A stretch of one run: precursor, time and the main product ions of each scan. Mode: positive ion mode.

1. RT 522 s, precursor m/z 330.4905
dominant, >70%: 172.8612, 190.8726, 208.8838 | major, 30-70%: 226.8929, 246.8608, 264.8707 | minor, 10-30%: 126.9854, 128.8728, 144.8726, 145.0222, 171.8654, 173.8617, 174.8622, 180.8892, 188.8673, 188.8905, 190.8968, 191.8705, 192.8698, 198.8927, 200.8654, 200.9050, 201.8951, 202.8726, 203.8725, 207.8614, 218.8665, 219.8678, 220.8823, 224.8066, 225.8987, 254.8953, 261.8744, 265.8913, 272.8761, 281.8605

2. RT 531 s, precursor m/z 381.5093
dominant, >70%: 115.9589 | major, 30-70%: 133.9655, 159.0062, 295.1942 | minor, 10-30%: 70.9686, 122.9744, 140.9962, 163.0231, 168.0046, 170.0410, 188.0010, 204.8819, 204.9003, 212.9301, 222.8971, 227.9691, 229.9168, 242.0228, 247.9424, 274.9257, 277.8867, 285.9423, 287.9452, 289.9911, 295.9792, 303.8519, 310.9895, 311.9529, 315.2067, 316.8074, 326.8705, 331.2139, 331.9537, 332.2100, 333.9460, 370.8210

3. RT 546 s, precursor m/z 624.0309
dominant, >70%: 622.0285 | minor, 10-30%: 540.0040 | trace, <10%: 393.9691, 455.9850, 475.9920, 477.9871, 558.0150, 624.0305

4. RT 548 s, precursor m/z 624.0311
dominant, >70%: 622.0285 | minor, 10-30%: 540.0037 | trace, <10%: 393.9691, 413.9743, 455.9855, 475.9909, 477.9871, 558.0149, 624.0320

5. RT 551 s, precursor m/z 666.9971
dominant, >70%: 622.0259 | minor, 10-30%: 539.9993, 623.0284 | trace, <10%: 125.9905, 145.0150, 209.0725, 246.9272, 258.9074, 287.9621, 291.9509, 292.9275, 306.7555, 349.9406, 354.0017, 355.0160, 357.9020, 370.8976, 455.9915, 465.8388, 471.7738, 477.9836, 478.9681, 479.0090, 484.9115, 516.3834, 539.9315, 553.0306, 558.0076, 602.0184, 621.6241, 622.1196, 623.1259, 624.0242, 624.3579, 636.9672, 655.9445

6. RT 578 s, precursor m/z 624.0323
dominant, >70%: 622.0291 | minor, 10-30%: 540.0052 | trace, <10%: 393.9696, 455.9853, 475.9910, 477.9875, 558.0145, 624.0325

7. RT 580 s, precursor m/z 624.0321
dominant, >70%: 622.0292 | minor, 10-30%: 540.0050 | trace, <10%: 393.9695, 413.9753, 455.9864, 475.9924, 477.9888, 558.0148, 624.0327

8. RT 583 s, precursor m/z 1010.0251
dominant, >70%: 120.0800 | major, 30-70%: 129.1020, 205.0993, 216.0947, 277.1174, 716.4388 | minor, 10-30%: 102.0540, 173.1289, 187.1439, 198.0870, 199.0689, 201.1223, 207.1120, 213.0822, 215.1376, 217.0786, 231.1133, 233.0612, 242.1482, 255.1485, 259.1068, 299.1326, 477.7325, 630.4186, 630.9180, 639.8102, 659.3857, 698.4232, 716.9396, 772.9811, 823.5036, 824.0123, 840.3752, 889.0256, 889.5248, 890.5389

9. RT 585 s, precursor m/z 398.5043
dominant, >70%: 115.9590 | minor, 10-30%: 113.9643, 133.9698, 136.9953, 149.0013, 157.9692, 164.0069, 164.9578, 175.0042, 185.9528, 186.9613, 223.1111, 224.9587, 229.9232, 230.2758, 243.1747, 243.9347, 265.9415, 269.9352, 307.9732, 316.9801, 331.9529, 336.9979, 349.9629, 353.9579, 355.9507, 373.9638, 393.9724, 395.9698 | trace, <10%: 245.9358, 287.9455, 296.9377, 298.9827

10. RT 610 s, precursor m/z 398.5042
dominant, >70%: 115.9604 | major, 30-70%: 117.9595, 247.9314, 296.9749, 373.9648 | minor, 10-30%: 98.9585, 114.9594, 118.9634, 126.9648, 128.9621, 133.9669, 159.9683, 207.0342, 229.9238, 245.0788, 248.9105, 248.9765, 254.9272, 254.9841, 290.9290, 296.9355, 306.9830, 309.9520, 311.9459, 321.6735, 331.9553, 335.9818, 348.9910, 351.9570, 353.9592, 354.9355, 356.1484, 369.9723, 372.0283, 393.9696

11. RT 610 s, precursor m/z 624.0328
dominant, >70%: 622.0287 | minor, 10-30%: 540.0051 | trace, <10%: 393.9696, 415.9695, 455.9859, 475.9916, 477.9876, 558.0153, 624.0315

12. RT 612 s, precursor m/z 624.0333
dominant, >70%: 622.0291 | minor, 10-30%: 540.0043 | trace, <10%: 331.9539, 393.9698, 413.9765, 415.9720, 455.9857, 475.9917, 477.9886, 558.0150, 624.0309

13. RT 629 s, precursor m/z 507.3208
dominant, >70%: 507.3221 | minor, 10-30%: 91.0546, 136.1134, 214.1127, 215.0882, 229.0982, 268.1295, 355.7577, 363.0229, 395.8140 | trace, <10%: 107.0418, 132.9640, 159.0209, 169.0168, 180.9901, 197.0725, 200.1231, 202.8883, 217.1630, 233.9009, 288.7435, 294.9304, 301.1450, 316.8817, 329.7878, 344.8315, 372.1042, 379.6768, 386.0359, 386.7549, 394.0127, 394.9484, 436.1823, 504.2765, 505.3409, 505.4153

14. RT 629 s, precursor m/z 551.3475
dominant, >70%: 551.3471 | minor, 10-30%: 156.0793, 180.0687, 184.0461, 186.0889, 234.8930, 293.1478, 339.1997, 360.9504, 387.1263, 400.2039, 503.7856, 533.7402 | trace, <10%: 116.0033, 167.0045, 174.9838, 176.0609, 209.1794, 226.0307, 255.7923, 294.0674, 301.1376, 313.1421, 315.0938, 342.8521, 346.2318, 361.8233, 375.1087, 376.9319, 380.1573, 397.0527, 409.7521, 417.4815, 450.0697, 460.0981, 467.7618

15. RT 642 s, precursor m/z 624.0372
dominant, >70%: 622.0333 | minor, 10-30%: 540.0087 | trace, <10%: 331.9540, 393.9718, 413.9765, 415.9752, 455.9885, 475.9951, 477.9905, 558.0203, 624.0378

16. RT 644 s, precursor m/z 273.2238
dominant, >70%: 258.1989, 273.2246 | major, 30-70%: 105.0710, 123.0804, 145.1026, 163.1110, 201.1679 | minor, 10-30%: 97.0665, 111.0821, 121.1001, 129.0747, 133.1004, 135.0826, 143.0884, 149.0996, 151.1095, 157.1033, 159.1206, 161.0957, 163.1497, 164.1169, 171.1212, 174.1089, 175.1171, 175.1481, 176.1496, 177.1298, 177.1656, 185.1303, 188.1222, 189.1260, 189.1661, 191.1445, 215.1478, 229.1580, 245.1979

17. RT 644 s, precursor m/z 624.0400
dominant, >70%: 622.0361 | minor, 10-30%: 540.0106 | trace, <10%: 393.9733, 413.9803, 455.9910, 475.9977, 477.9930, 558.0222, 624.0396

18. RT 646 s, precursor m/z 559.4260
dominant, >70%: 559.4229 | trace, <10%: 126.0772, 129.0700, 133.0935, 162.0549, 162.9062, 186.0221, 200.9981, 202.0055, 204.1470, 207.1400, 210.8845, 212.0350, 215.8904, 237.0457, 255.2016, 277.1425, 279.7595, 281.9882, 285.2186, 293.2098, 301.1459, 301.2080, 303.2261, 317.9489, 321.2502, 327.0047, 331.2745, 337.1578, 392.0840, 405.9050, 429.1234, 430.0668, 544.4987, 557.1553, 557.5730

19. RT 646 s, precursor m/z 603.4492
dominant, >70%: 603.4484 | minor, 10-30%: 124.0787, 233.8978, 264.8946, 265.8985, 301.1442, 321.2430, 325.0880, 325.2384, 332.7921, 352.2439, 421.0905, 443.0580, 467.6693, 475.3235, 480.3813, 504.6794, 601.4356, 601.5283 | trace, <10%: 82.9022, 137.1299, 164.9116, 184.0725, 195.1847, 228.0193, 244.9203, 247.1090, 256.0947, 280.0721, 302.1524, 304.0539, 363.0437, 371.3511, 391.1910, 461.3901, 560.6987

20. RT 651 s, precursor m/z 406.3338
dominant, >70%: 360.3250 | major, 30-70%: 406.3369 | minor, 10-30%: 107.0899, 126.9717, 142.9969, 156.0344, 184.0776, 203.0240, 204.0023, 213.0225, 225.1888, 249.0848, 262.2582, 264.1513, 264.2738, 265.1796, 268.0391, 295.2013, 321.8172, 346.1857, 359.2514, 360.0355, 360.3846, 364.2741, 365.2821 | trace, <10%: 180.0816, 207.1173, 220.0815, 225.0427, 250.1086, 251.1471, 265.2832, 289.7892, 323.1666, 361.3256, 361.3681

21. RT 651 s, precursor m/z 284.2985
dominant, >70%: 284.2976 | major, 30-70%: 215.8944, 233.9019 | minor, 10-30%: 91.0551, 102.0937, 115.9680, 116.9716, 117.9586, 131.0013, 133.9783, 134.0978, 139.1533, 142.0405, 142.8258, 152.9872, 174.8623, 175.8652, 189.1313, 192.8769, 199.1455, 202.8623, 203.8746, 210.8862, 220.8689, 221.8751, 222.1002, 227.1109, 228.8971, 230.8695, 234.9001, 235.8983, 238.8790, 243.8950, 246.9136, 262.8950, 282.2297

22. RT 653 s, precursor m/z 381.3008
dominant, >70%: 214.2588, 338.3456 | major, 30-70%: 111.1157, 113.0159, 114.9577, 139.0197, 139.1107, 144.1545, 149.1347, 150.9902, 160.9891, 163.1781, 167.1402, 168.0022, 171.0016, 171.0276, 181.0031, 185.0098, 198.1891, 212.2061, 215.2614, 225.0488, 244.9704, 284.2899, 296.3330, 303.3007, 351.8454 | minor, 10-30%: 179.0163, 190.1305, 213.0148, 213.2237, 245.7551, 275.1115, 280.0992, 325.1351, 345.3173

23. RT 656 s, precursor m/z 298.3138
dominant, >70%: 298.3131 | minor, 10-30%: 116.1121, 117.9611, 173.0983, 196.9752, 210.8869, 217.8878, 228.8945, 233.9128, 235.9073, 244.9086, 254.2666 | trace, <10%: 102.0917, 104.8944, 115.9657, 133.0986, 135.1197, 143.0829, 150.0662, 151.8662, 156.1362, 158.9730, 159.1184, 162.9779, 166.1501, 197.9640, 198.9721, 202.8773, 204.8925, 214.1249, 215.9035, 232.9481, 233.9626, 243.8988, 254.1589, 258.2601

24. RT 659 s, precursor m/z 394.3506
dominant, >70%: 394.3511 | minor, 10-30%: 134.0978 | trace, <10%: 106.0723, 116.9743, 129.1291, 133.9806, 135.1036, 140.9956, 149.0475, 151.0075, 153.0983, 154.8545, 156.9866, 165.1317, 174.9917, 178.0922, 184.9893, 189.0262, 191.1215, 200.1148, 211.0584, 227.0485, 253.1899, 257.1208, 263.2383, 303.0885, 305.2553, 322.2657, 323.2603, 324.2693, 328.2866, 334.1438, 334.1907, 341.2775, 347.2450, 378.3364

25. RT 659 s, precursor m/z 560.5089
dominant, >70%: 560.5122 | minor, 10-30%: 109.0740, 184.8911, 324.1864, 446.3289, 473.1259 | trace, <10%: 159.0356, 181.0542, 183.9652, 186.0199, 214.1451, 228.0980, 240.9151, 241.0139, 244.9863, 258.9280, 274.9495, 277.1620, 278.9630, 282.9667, 296.0597, 300.9743, 310.1648, 319.0034, 319.2235, 339.0192, 371.1990, 373.2508, 374.3384, 377.0547, 397.3138, 421.1143, 423.1265, 511.3057, 533.0440, 557.2415

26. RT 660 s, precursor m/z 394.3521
dominant, >70%: 394.3532 | minor, 10-30%: 134.0986 | trace, <10%: 79.1118, 108.0754, 113.9650, 115.9663, 116.9982, 135.1044, 140.0040, 151.0421, 152.9954, 155.0009, 157.0144, 167.0098, 167.0406, 174.9879, 182.0590, 186.0773, 187.0276, 189.0118, 197.2294, 211.1369, 227.0700, 230.1657, 251.1750, 263.2067, 322.2580, 323.2657, 324.2688, 327.2797, 328.1829, 336.1931, 350.2404, 362.2015, 380.3436, 392.2121

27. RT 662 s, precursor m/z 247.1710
dominant, >70%: 124.0899 | minor, 10-30%: 108.0637, 148.0878, 165.1167, 188.1304 | trace, <10%: 93.0735, 107.0638, 109.0993, 116.9747, 124.1260, 125.0846, 125.1535, 126.9702, 133.9742, 141.9845, 149.0918, 155.0852, 172.0982, 175.0737, 193.1253, 212.8795, 227.8738, 230.8934

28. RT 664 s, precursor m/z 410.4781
dominant, >70%: 410.4778 | minor, 10-30%: 184.0772, 214.2550, 348.1402 | trace, <10%: 116.9855, 131.0434, 133.9675, 138.9621, 158.9838, 162.9102, 169.0562, 181.1060, 186.0508, 188.8676, 201.0421, 220.2100, 223.0984, 235.2089, 240.1026, 242.2819, 247.8803, 260.0822, 265.2722, 266.9487, 283.1166, 285.1538, 286.8380, 309.2430, 313.1564, 323.8197, 327.1872, 332.8022, 350.1830, 355.2040, 384.2274, 408.3551

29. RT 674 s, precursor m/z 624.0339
dominant, >70%: 622.0287 | minor, 10-30%: 540.0046 | trace, <10%: 393.9709, 413.9757, 415.9714, 475.9919, 477.9867, 558.0145, 624.0334

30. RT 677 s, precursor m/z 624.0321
dominant, >70%: 622.0289 | minor, 10-30%: 540.0057 | trace, <10%: 331.9501, 393.9691, 413.9761, 415.9710, 455.9866, 475.9931, 477.9873, 541.0040, 558.0159, 624.0317

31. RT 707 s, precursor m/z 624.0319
dominant, >70%: 622.0292 | minor, 10-30%: 540.0043 | trace, <10%: 393.9691, 455.9860, 475.9919, 477.9881, 558.0145, 624.0314

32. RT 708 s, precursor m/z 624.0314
dominant, >70%: 622.0289 | minor, 10-30%: 540.0049 | trace, <10%: 393.9699, 455.9855, 475.9920, 477.9883, 558.0157, 624.0309

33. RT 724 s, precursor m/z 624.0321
dominant, >70%: 622.0288 | minor, 10-30%: 540.0040 | trace, <10%: 393.9689, 415.9715, 455.9865, 475.9911, 477.9879, 558.0149, 624.0321

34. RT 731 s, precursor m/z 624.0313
dominant, >70%: 622.0291 | minor, 10-30%: 540.0050 | trace, <10%: 393.9690, 455.9840, 475.9924, 477.9876, 558.0151, 624.0318

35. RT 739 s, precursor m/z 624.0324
dominant, >70%: 622.0286 | minor, 10-30%: 540.0038 | trace, <10%: 393.9681, 415.9709, 455.9854, 475.9908, 477.9883, 558.0150

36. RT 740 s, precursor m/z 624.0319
dominant, >70%: 622.0289 | minor, 10-30%: 540.0041 | trace, <10%: 393.9695, 413.9755, 455.9856, 475.9911, 477.9878, 558.0145

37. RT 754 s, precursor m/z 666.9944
dominant, >70%: 622.0250 | minor, 10-30%: 540.0042, 623.0278 | trace, <10%: 168.0072, 216.1765, 231.8862, 232.9165, 247.8621, 248.8990, 320.7967, 349.9667, 373.3671, 409.7447, 415.9742, 416.2322, 449.0992, 459.1336, 475.9928, 477.9821, 478.9942, 509.3254, 509.3972, 515.7561, 528.0435, 540.4767, 541.0067, 557.0111, 558.0099, 567.0107, 582.0110, 591.8662, 593.9624, 598.6271, 620.6978, 622.1407, 653.9555

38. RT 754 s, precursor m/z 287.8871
dominant, >70%: 190.8695 | major, 30-70%: 172.8615, 208.8827, 226.8936 | minor, 10-30%: 109.0970, 113.9618, 128.0606, 128.8733, 131.9771, 144.8643, 149.0110, 152.9457, 154.0761, 155.0398, 155.8943, 156.8619, 158.9851, 159.9390, 162.8755, 170.1032, 170.8624, 173.8650, 197.8845, 199.8667, 200.8653, 201.8638, 202.8926, 202.9982, 204.9115, 207.8811, 215.8983, 222.9359, 224.9139, 225.8894, 246.8594, 253.0210

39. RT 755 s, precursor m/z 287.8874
dominant, >70%: 190.8703, 208.8835 | major, 30-70%: 172.8622, 200.8659, 226.8908, 246.8590 | minor, 10-30%: 106.9813, 112.9126, 127.9616, 132.9694, 143.8577, 145.8758, 146.8823, 150.9975, 155.9894, 156.8727, 157.8742, 162.8750, 164.8913, 164.9194, 170.8673, 173.0480, 173.8962, 180.8865, 192.9057, 197.8904, 200.9557, 201.8663, 202.8697, 203.8742, 204.8667, 222.8973, 224.9027, 225.8957, 237.1217, 237.9060

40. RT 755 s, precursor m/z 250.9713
dominant, >70%: 115.9593 | minor, 10-30%: 116.9589, 133.9682, 192.9109 | trace, <10%: 93.9750, 95.9741, 104.9046, 112.9025, 113.9613, 113.9775, 114.9624, 117.9567, 125.0907, 149.9028, 151.9786, 155.9768, 162.0120, 167.8835, 174.9095, 177.0903, 180.9547, 201.0149, 204.8816, 205.8886, 208.9116, 214.8691, 216.8902, 220.8661, 220.9912, 224.9258, 225.9226, 228.9744, 231.1422, 231.9013, 235.0601, 242.8926

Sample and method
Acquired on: maXis
This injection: run type: blank; method: aqueous extract, maXis
Study: Human dataset
Accession: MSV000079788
